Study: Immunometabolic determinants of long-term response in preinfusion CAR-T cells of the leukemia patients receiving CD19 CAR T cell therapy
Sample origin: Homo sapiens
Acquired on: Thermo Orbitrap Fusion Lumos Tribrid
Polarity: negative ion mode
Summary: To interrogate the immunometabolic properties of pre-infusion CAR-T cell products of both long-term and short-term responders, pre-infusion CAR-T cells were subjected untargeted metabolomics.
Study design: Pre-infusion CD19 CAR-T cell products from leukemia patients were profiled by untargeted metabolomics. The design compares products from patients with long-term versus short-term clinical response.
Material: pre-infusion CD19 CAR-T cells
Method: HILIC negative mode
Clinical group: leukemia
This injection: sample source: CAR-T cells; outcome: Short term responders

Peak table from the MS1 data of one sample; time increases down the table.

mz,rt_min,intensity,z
129.0193,14.21,3.1e5,-
112.9889,14.22,1.1e5,-
202.0370,14.25,5.0e4,-
274.8800,14.25,2.9e4,-
116.9334,14.28,4.4e4,-
202.1089,14.29,4.2e4,-
202.0468,14.30,6.7e4,-
75.0087,14.33,3.2e5,-
116.9338,14.33,3.6e4,-
129.0193,14.34,3.2e5,-
259.9202,14.34,3.1e4,-
340.9256,14.36,3.1e4,-
91.0302,14.37,1.4e5,-
129.0193,14.41,3.1e5,-
115.0401,14.41,2.4e5,-
269.1032,14.42,2.9e4,-
116.9324,14.43,3.9e4,-
202.0612,14.46,2.3e5,-
116.0254,14.46,2.2e5,-
185.1184,14.47,8.0e4,-
99.9258,14.48,1.1e5,-
135.0450,14.48,8.3e4,-
86.0077,14.48,3.2e4,-
329.1613,14.49,2.8e4,-
202.0447,14.50,5.4e4,-
85.0066,14.50,2.8e4,-
129.0193,14.51,3.3e5,-
113.9942,14.54,6.5e4,-
202.0484,14.56,6.3e4,-
116.9334,14.56,3.8e4,-
241.0016,14.56,3.0e4,-
85.0060,14.56,2.9e4,-
202.0372,14.58,5.6e4,-
288.0017,14.58,3.7e4,-
201.9865,14.58,3.0e4,-
233.1546,14.59,1.6e5,-
136.9912,14.60,1.1e5,-
202.4732,14.60,1.0e5,-
131.0350,14.61,1.0e5,-
117.9287,14.63,2.4e5,-
